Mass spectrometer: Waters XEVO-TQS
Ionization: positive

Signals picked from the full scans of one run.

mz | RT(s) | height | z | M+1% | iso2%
751.914 | 76 | 6.4e7 | - | - | -
752.554 | 76 | 5.8e7 | - | - | -
751.850 | 76 | 5.4e7 | - | - | -
751.786 | 76 | 5.0e7 | - | - | -
709.477 | 76 | 4.4e7 | - | - | -
685.027 | 76 | 3.8e7 | - | - | -
709.541 | 76 | 3.8e7 | - | - | -
751.722 | 76 | 3.6e7 | - | - | -
709.669 | 76 | 3.6e7 | - | - | -
709.606 | 76 | 3.3e7 | - | - | -
752.874 | 76 | 3.3e7 | - | - | -
516.362 | 82 | 9.9e6 | - | - | -
362.730 | 85 | 1.0e7 | - | - | -
710.950 | 89 | 9.9e6 | - | - | -
516.554 | 89 | 9.2e6 | - | - | -
474.370 | 89 | 8.6e6 | - | - | -
118.049 | 92 | 7.2e6 | - | - | -
388.592 | 101 | 9.1e6 | - | - | -
516.426 | 101 | 9.0e6 | - | - | -
460.480 | 101 | 7.5e6 | - | - | -
515.914 | 104 | 1.3e7 | - | - | -
326.369 | 104 | 1.2e7 | - | - | -
326.113 | 104 | 1.2e7 | - | - | -
326.433 | 104 | 1.1e7 | - | - | -
388.528 | 104 | 9.6e6 | - | - | -
516.234 | 104 | 9.1e6 | - | - | -
711.142 | 104 | 8.9e6 | - | - | -
684.258 | 104 | 7.6e6 | - | - | -
711.334 | 104 | 7.2e6 | - | - | -
518.282 | 108 | 1.4e7 | - | - | -
474.178 | 108 | 1.4e7 | - | - | -
496.390 | 108 | 1.3e7 | - | - | -
518.218 | 108 | 1.2e7 | - | - | -
474.370 | 108 | 1.2e7 | - | - | -
474.434 | 108 | 1.2e7 | - | - | -
474.306 | 108 | 1.1e7 | - | - | -
496.198 | 108 | 1.1e7 | - | - | -
754.474 | 108 | 1.0e7 | - | - | -
496.518 | 108 | 1.0e7 | - | - | -
798.447 | 108 | 1.0e7 | - | - | -
430.201 | 108 | 9.9e6 | - | - | -
459.903 | 108 | 9.3e6 | - | - | -
528.460 | 108 | 9.3e6 | - | - | -
402.611 | 108 | 9.1e6 | - | - | -
388.016 | 108 | 9.1e6 | - | - | -
683.746 | 108 | 8.0e6 | - | - | -
495.942 | 108 | 7.8e6 | - | - | -
711.270 | 108 | 7.8e6 | - | - | -
516.106 | 111 | 1.0e7 | - | - | -
683.938 | 111 | 8.1e6 | - | - | -
684.002 | 111 | 7.5e6 | - | - | -
564.114 | 111 | 7.2e6 | - | - | -
570.515 | 111 | 7.0e6 | - | - | -
684.195 | 111 | 6.1e6 | - | - | -
430.137 | 111 | 6.1e6 | - | - | -
430.393 | 111 | 6.1e6 | - | - | -
570.643 | 114 | 7.3e6 | - | - | -
460.543 | 114 | 7.1e6 | - | - | -
750.378 | 114 | 6.3e6 | - | - | -
239.946 | 117 | 1.8e7 | - | - | -
240.522 | 117 | 1.5e7 | - | - | -
239.882 | 117 | 1.5e7 | - | - | -
239.818 | 117 | 1.3e7 | - | - | -
240.586 | 117 | 9.6e6 | - | - | -
239.754 | 117 | 9.2e6 | - | - | -
325.921 | 117 | 7.9e6 | - | - | -
683.810 | 117 | 7.6e6 | - | - | -
528.524 | 117 | 7.3e6 | - | - | -
445.757 | 117 | 7.1e6 | - | - | -
459.967 | 120 | 8.8e6 | - | - | -
460.352 | 120 | 8.0e6 | - | - | -
516.042 | 123 | 9.3e6 | - | - | -
326.049 | 123 | 9.2e6 | - | - | -
628.891 | 123 | 7.2e6 | - | - | -
139.561 | 123 | 6.8e6 | - | - | -
683.618 | 123 | 6.3e6 | - | - | -
326.241 | 127 | 1.0e7 | - | - | -
490.565 | 127 | 8.3e6 | - | - | -
335.204 | 127 | 6.4e6 | - | - | -
798.511 | 130 | 6.3e6 | - | - | -
460.415 | 133 | 8.3e6 | - | - | -
528.332 | 133 | 8.2e6 | - | - | -
474.562 | 133 | 7.5e6 | - | - | -
334.820 | 133 | 7.0e6 | - | - | -
117.921 | 133 | 6.6e6 | - | - | -
490.629 | 133 | 6.5e6 | - | - | -
305.692 | 136 | 8.7e6 | - | - | -
460.095 | 136 | 8.4e6 | - | - | -
460.031 | 136 | 7.8e6 | - | - | -
754.538 | 136 | 7.2e6 | - | - | -
528.204 | 136 | 7.0e6 | - | - | -
326.626 | 136 | 6.7e6 | - | - | -
118.241 | 136 | 6.5e6 | - | - | -
388.080 | 139 | 9.9e6 | - | - | -
578.644 | 139 | 9.4e6 | - | - | -
540.046 | 139 | 9.1e6 | - | - | -
303.644 | 139 | 7.3e6 | - | - | -
570.451 | 139 | 6.8e6 | - | - | -
326.305 | 142 | 1.1e7 | - | - | -
326.177 | 142 | 9.6e6 | - | - | -
